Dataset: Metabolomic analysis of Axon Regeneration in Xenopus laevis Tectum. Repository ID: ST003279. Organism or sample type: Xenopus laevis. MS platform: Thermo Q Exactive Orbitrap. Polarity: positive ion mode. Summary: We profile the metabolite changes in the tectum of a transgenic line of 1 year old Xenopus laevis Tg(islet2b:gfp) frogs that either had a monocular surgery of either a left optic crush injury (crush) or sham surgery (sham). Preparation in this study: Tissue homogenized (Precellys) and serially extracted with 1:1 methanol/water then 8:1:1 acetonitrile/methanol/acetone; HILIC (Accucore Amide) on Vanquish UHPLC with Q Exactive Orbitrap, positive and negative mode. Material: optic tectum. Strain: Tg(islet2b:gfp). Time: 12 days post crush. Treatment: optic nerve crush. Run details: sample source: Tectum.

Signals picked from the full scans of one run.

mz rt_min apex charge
476.3051 14.48 1.6e5 -
481.2605 14.48 1.5e5 -
342.3357 14.48 1.5e5 -
136.1118 14.48 1.5e5 -
233.0780 14.48 1.5e5 -
488.3569 14.48 1.5e5 1
160.1328 14.48 1.5e5 -
328.2320 14.48 1.5e5 -
122.0964 14.48 1.4e5 -
685.3907 14.48 1.4e5 1
374.3407 14.48 1.4e5 -
173.0781 14.48 1.4e5 -
114.1278 14.48 1.4e5 -
222.1694 14.48 1.4e5 -
629.3128 14.48 1.4e5 1
270.2784 14.48 1.3e5 -
493.3121 14.48 1.3e5 -
251.1846 14.48 1.2e5 -
202.1796 14.48 1.2e5 -
188.1640 14.48 1.2e5 -
83.0608 14.55 2.6e5 -
74.0969 14.56 1.5e6 -
86.0968 14.60 1.6e6 -
74.0970 14.62 8.4e5 -
86.0968 14.62 6.4e5 -
105.0424 14.63 1.1e6 -
88.1125 14.72 1.1e6 1
105.0425 14.74 1.1e6 -
111.0918 14.74 9.0e5 1
324.1502 14.74 6.8e5 1
118.1226 14.74 6.5e5 1
83.0608 14.74 5.7e5 -
102.1279 14.74 4.6e5 -
97.0763 14.74 2.2e5 -
119.1179 14.74 1.9e5 -
205.1906 14.74 1.8e5 -
342.3357 14.74 1.4e5 -
352.1814 14.76 1.6e6 1
146.1172 14.76 1.3e6 1
279.0925 14.76 1.3e6 1
298.3096 14.76 9.8e5 1
203.1750 14.76 8.5e5 1
304.2990 14.76 8.1e5 1
273.1664 14.76 8.1e5 1
132.1017 14.76 7.4e5 -
282.3147 14.76 7.0e5 1
360.3614 14.76 6.8e5 1
305.1562 14.76 5.9e5 -
167.1539 14.76 5.8e5 1
263.0882 14.76 5.7e5 1
453.2084 14.76 5.5e5 -
353.1443 14.76 5.4e5 1
409.1823 14.76 5.3e5 -
256.2991 14.76 5.3e5 1
365.1562 14.76 5.1e5 1
217.1041 14.76 5.1e5 1
261.1302 14.76 4.9e5 -
125.1072 14.76 4.8e5 1
144.9818 14.76 4.5e5 -
300.3253 14.76 4.4e5 1
349.1823 14.76 4.3e5 -
497.2345 14.76 4.2e5 1
116.1070 14.76 3.8e5 -
346.3094 14.76 3.8e5 1
313.1976 14.76 3.7e5 1
541.2607 14.76 3.5e5 1
393.2083 14.76 3.2e5 -
155.1441 14.76 2.8e5 -
321.1301 14.76 2.8e5 1
215.1249 14.76 2.7e5 -
139.1227 14.76 2.7e5 1
585.2867 14.76 2.6e5 1
437.2345 14.76 2.5e5 1
277.1133 14.76 2.5e5 1
344.2269 14.76 2.3e5 1
130.1589 14.76 2.3e5 -
153.1383 14.76 2.3e5 -
388.2530 14.76 2.3e5 1
432.2791 14.76 2.1e5 1
146.9800 14.76 2.1e5 -
296.2940 14.76 2.1e5 -
597.3383 14.76 2.0e5 1
196.2055 14.76 2.0e5 1
481.2607 14.76 2.0e5 -
641.3645 14.76 1.9e5 1
576.4090 14.76 1.9e5 1
330.3146 14.76 1.9e5 1
337.1454 14.76 1.9e5 -
629.3128 14.76 1.8e5 -
389.1765 14.76 1.8e5 -
255.1559 14.76 1.7e5 -
277.1041 14.76 1.7e5 -
476.3053 14.76 1.7e5 -
391.1923 14.76 1.6e5 1
553.3122 14.76 1.6e5 1
300.2008 14.76 1.6e5 1
532.3830 14.76 1.6e5 -
620.4352 14.76 1.6e5 1
141.1383 14.76 1.6e5 -
240.1799 14.76 1.6e5 1
331.2081 14.76 1.6e5 1
493.3122 14.76 1.6e5 -
226.9509 14.76 1.5e5 -
118.0863 14.76 1.4e5 -
525.2867 14.76 1.4e5 -
150.1274 14.76 1.4e5 -
371.0912 14.76 1.3e5 -
193.1332 14.76 1.3e5 -
348.3251 14.76 1.3e5 -
296.2424 14.76 1.2e5 -
182.1899 14.76 1.2e5 -
336.2734 14.76 1.2e5 -
673.3392 14.76 1.2e5 1
102.1279 14.83 5.7e5 -
83.0608 14.84 7.7e5 -
105.1042 14.84 1.5e5 -
279.0925 14.86 1.7e6 1
146.1172 14.86 1.7e6 -
298.3096 14.86 1.2e6 1
203.1749 14.86 1.2e6 1
111.0917 14.86 1.2e6 -
273.1664 14.86 1.0e6 1
132.1017 14.86 1.0e6 -
304.2989 14.86 9.7e5 1
282.3147 14.86 8.7e5 1
360.3613 14.86 8.1e5 1
118.1226 14.86 7.8e5 -
324.1502 14.86 7.8e5 -
167.1539 14.86 7.8e5 -
217.1041 14.86 7.8e5 -
305.1561 14.86 7.6e5 -
409.1822 14.86 7.2e5 -
263.0882 14.86 7.2e5 1
125.1072 14.86 6.9e5 -
353.1442 14.86 6.8e5 1
453.2083 14.86 6.3e5 -
365.1562 14.86 6.3e5 -
256.2991 14.86 6.2e5 1
261.1301 14.86 6.0e5 -
497.2344 14.86 5.5e5 -
116.1070 14.86 5.2e5 -
300.3252 14.86 5.2e5 -
313.1975 14.86 5.2e5 -
349.1822 14.86 5.1e5 -
346.3094 14.86 4.2e5 -
321.1301 14.86 4.1e5 -
139.1227 14.86 3.6e5 -
215.1249 14.86 3.6e5 -
155.1441 14.86 3.5e5 -
393.2082 14.86 3.4e5 -
541.2605 14.86 3.4e5 -
344.2269 14.86 3.3e5 -
388.2529 14.86 3.2e5 -
277.1133 14.86 3.1e5 -
130.1588 14.86 2.9e5 -
153.1383 14.86 2.9e5 -
437.2344 14.86 2.8e5 -
296.2939 14.86 2.6e5 -
585.2866 14.86 2.6e5 1
205.1905 14.86 2.5e5 -
389.1766 14.86 2.5e5 -
432.2790 14.86 2.5e5 -
255.1559 14.86 2.5e5 -
597.3381 14.86 2.3e5 -
641.3642 14.86 2.3e5 1
337.1453 14.86 2.3e5 -
119.1179 14.86 2.3e5 -
300.2008 14.86 2.3e5 -
553.3120 14.86 2.3e5 -
193.1331 14.86 2.2e5 -
141.1383 14.86 2.1e5 -
240.1798 14.86 2.1e5 -
391.1922 14.86 2.1e5 -
629.3126 14.86 2.1e5 -
620.4350 14.86 2.1e5 -
476.3052 14.86 2.0e5 -
576.4089 14.86 2.0e5 -
150.1274 14.86 2.0e5 -
277.1040 14.86 2.0e5 -
331.2080 14.86 1.9e5 -
330.3144 14.86 1.9e5 -
481.2606 14.86 1.9e5 -
493.3122 14.86 1.8e5 -
664.4612 14.86 1.7e5 -
226.9508 14.86 1.7e5 -
296.2423 14.86 1.7e5 1
520.3312 14.86 1.7e5 -
685.3902 14.86 1.6e5 -
342.3357 14.86 1.6e5 -
673.3388 14.86 1.6e5 -
371.0912 14.86 1.5e5 -
336.2734 14.86 1.5e5 -
141.1019 14.86 1.4e5 -
233.0779 14.86 1.4e5 -
87.0920 14.86 1.4e5 -
537.3383 14.86 1.3e5 -
348.3249 14.86 1.3e5 -
729.4163 14.86 1.3e5 -
250.2006 14.86 1.3e5 -
374.3406 14.86 1.3e5 -
581.3642 14.86 1.2e5 -
488.3566 14.86 1.2e5 -
525.2868 14.86 1.2e5 -
81.0452 14.88 2.8e5 -
113.1068 14.90 7.3e5 -
541.2610 14.93 1.9e6 1
313.1977 14.93 1.9e6 1
393.2085 14.93 1.8e6 -
144.9819 14.93 1.7e6 1
321.1303 14.93 1.7e6 1
103.0950 14.93 1.6e6 -
585.2871 14.93 1.6e6 1
95.0607 14.93 1.6e6 -
139.1227 14.93 1.6e6 1
100.1124 14.93 1.6e6 -
277.1135 14.93 1.5e6 -
130.1589 14.93 1.4e6 1
155.1442 14.93 1.4e6 -
432.2794 14.93 1.3e6 -
344.2272 14.93 1.3e6 -
437.2348 14.93 1.3e6 -
296.2941 14.93 1.3e6 -
388.2532 14.93 1.2e6 -
153.1384 14.93 1.2e6 -
481.2608 14.93 1.1e6 -
597.3386 14.93 1.1e6 1
641.3649 14.93 1.1e6 1
119.1179 14.93 1.1e6 -
141.1384 14.93 1.0e6 -
576.4093 14.93 1.0e6 1
196.2056 14.93 9.9e5 1
629.3132 14.93 9.7e5 1
391.1925 14.93 9.6e5 1
389.1768 14.93 9.4e5 1
330.3147 14.93 9.3e5 1
476.3056 14.93 9.3e5 1
205.1907 14.93 9.1e5 -
620.4354 14.93 9.1e5 1
337.1455 14.93 9.1e5 -
300.2010 14.93 8.9e5 -
493.3125 14.93 8.7e5 -
553.3125 14.93 8.7e5 1
532.3831 14.93 8.7e5 1
123.0791 14.93 8.7e5 -
277.1042 14.93 8.6e5 1
673.3394 14.93 8.5e5 -
520.3317 14.93 8.2e5 1
193.1333 14.93 8.1e5 -
685.3909 14.93 7.9e5 1
525.2872 14.93 7.8e5 -
114.1278 14.93 7.7e5 -
348.3252 14.93 7.5e5 -
215.1250 14.93 7.5e5 -
331.2083 14.93 7.5e5 1
342.3359 14.93 7.5e5 -
374.3409 14.93 7.0e5 1
312.2889 14.93 6.9e5 -
150.1275 14.93 6.9e5 -
255.1561 14.93 6.7e5 1
118.0863 14.93 6.2e5 -
87.0921 14.93 6.2e5 -
708.4876 14.93 6.1e5 -
371.0914 14.93 6.0e5 1
127.1229 14.93 6.0e5 -
226.9510 14.93 5.7e5 -
509.2865 14.93 5.7e5 1
664.4615 14.93 5.7e5 1
240.1800 14.93 5.7e5 -
318.2784 14.93 5.7e5 -
308.2424 14.93 5.6e5 -
182.1900 14.93 5.4e5 -
451.1930 14.93 5.4e5 -
449.2864 14.93 5.4e5 -
122.0964 14.93 5.4e5 -
101.1076 14.93 5.3e5 -
136.1119 14.93 5.3e5 -
256.1749 14.93 5.2e5 -
625.3908 14.93 5.2e5 -
564.3580 14.93 5.1e5 1
108.0810 14.93 5.1e5 -
729.4172 14.93 5.0e5 1
537.3386 14.93 5.0e5 1
233.0781 14.93 5.0e5 -
160.1329 14.93 5.0e5 -
581.3646 14.93 4.9e5 -
481.2034 14.93 4.9e5 -
717.3653 14.93 4.8e5 1
328.2322 14.93 4.8e5 -
158.1537 14.93 4.8e5 -
270.2785 14.93 4.7e5 -
336.2735 14.93 4.6e5 -
495.2192 14.93 4.6e5 -
202.1798 14.93 4.5e5 -
188.1642 14.93 4.5e5 -
141.1020 14.93 4.5e5 -
302.2835 14.93 4.4e5 -
116.1434 14.93 4.4e5 -
437.1775 14.93 4.4e5 -
129.1385 14.93 4.3e5 -
375.1611 14.93 4.3e5 -
280.2993 14.93 4.2e5 -
669.4173 14.93 4.2e5 -
174.1486 14.93 4.1e5 -
761.3917 14.93 4.1e5 -
193.1810 14.93 4.1e5 -
347.1668 14.93 4.1e5 -
393.1511 14.93 4.0e5 -
387.0862 14.93 4.0e5 1
81.9883 14.93 4.0e5 -
169.1696 14.93 3.9e5 -
525.2298 14.93 3.9e5 -
121.0163 14.93 3.8e5 -
318.2914 14.93 3.8e5 -
488.3570 14.93 3.8e5 1
242.9250 14.93 3.8e5 -
363.1406 14.93 3.8e5 -
228.2681 14.93 3.7e5 -
222.1696 14.93 3.6e5 -
368.4244 14.93 3.6e5 -
144.1381 14.93 3.6e5 -
148.1329 14.93 3.6e5 -
407.1668 14.93 3.6e5 -
314.3046 14.93 3.5e5 -
169.1332 14.93 3.5e5 -
250.2008 14.93 3.5e5 -
569.2561 14.93 3.4e5 -
296.2425 14.93 3.4e5 -
94.0655 14.93 3.4e5 -
474.2902 14.93 3.4e5 -
350.1659 14.93 3.4e5 -
212.1488 14.93 3.4e5 -
608.3837 14.93 3.3e5 -
251.1848 14.93 3.3e5 -
495.0895 14.93 3.2e5 -
221.1855 14.93 3.2e5 -
294.9383 14.93 3.2e5 -
405.0524 14.93 3.2e5 -
183.1619 14.93 3.1e5 -
444.3310 14.93 3.1e5 -
120.0808 14.93 3.1e5 -
425.2863 14.93 3.0e5 -
155.1540 14.93 3.0e5 -
135.0148 14.93 3.0e5 -
303.1407 14.93 3.0e5 -
172.1692 14.93 3.0e5 -
117.1023 14.93 2.9e5 -
479.0948 14.93 2.8e5 -
106.0653 14.93 2.8e5 -
405.2602 14.93 2.8e5 -
186.1849 14.93 2.8e5 -
319.1147 14.93 2.8e5 -
268.2112 14.93 2.8e5 -
613.2818 14.93 2.8e5 -
326.3772 14.93 2.7e5 -
773.4434 14.93 2.7e5 -
226.0117 14.93 2.7e5 -
233.2008 14.93 2.7e5 -
109.0762 14.93 2.6e5 -
340.3203 14.93 2.6e5 -
165.1383 14.93 2.6e5 -
344.2940 14.93 2.6e5 -
75.0940 14.93 2.5e5 -
126.1277 14.93 2.5e5 -
294.2786 14.93 2.5e5 -
752.5136 14.93 2.5e5 -
696.4362 14.93 2.4e5 -
465.2603 14.93 2.4e5 -
460.2742 14.93 2.4e5 -
271.1509 14.93 2.4e5 -
164.1431 14.93 2.3e5 -
242.2837 14.93 2.3e5 -
195.1224 14.93 2.3e5 -
372.2584 14.93 2.3e5 -
342.1011 14.93 2.2e5 -
403.1925 14.93 2.2e5 -
472.3623 14.93 2.1e5 -
196.1440 14.93 2.1e5 -
416.2845 14.93 2.1e5 -
228.2317 14.93 2.1e5 -
388.3929 14.93 2.1e5 -
356.3150 14.93 2.1e5 -
106.0865 14.93 2.0e5 -
162.1274 14.93 2.0e5 -
158.9638 14.93 2.0e5 -
652.4101 14.93 1.9e5 -
157.1697 14.93 1.9e5 -
183.1489 14.93 1.9e5 -
173.0782 14.93 1.9e5 -
516.3887 14.93 1.9e5 -
128.1433 14.93 1.9e5 -
140.0680 14.93 1.9e5 -
657.3080 14.93 1.8e5 -
200.2004 14.93 1.8e5 -
270.3148 14.93 1.7e5 -
114.0663 14.93 1.7e5 -
358.3458 14.93 1.7e5 -
243.1829 14.93 1.7e5 -
671.3234 14.93 1.7e5 -
310.9120 14.93 1.6e5 -
272.2941 14.93 1.6e5 -
362.9254 14.93 1.6e5 -
259.1147 14.93 1.6e5 -
315.1770 14.93 1.5e5 -
115.1231 14.93 1.4e5 -
310.2732 14.93 1.4e5 -
329.1927 14.93 1.4e5 -
428.3359 14.93 1.4e5 -
166.1071 14.93 1.3e5 -
182.1285 14.93 1.3e5 -
354.2841 14.93 1.3e5 -
592.3523 14.93 1.2e5 -
156.0418 14.95 1.6e5 -
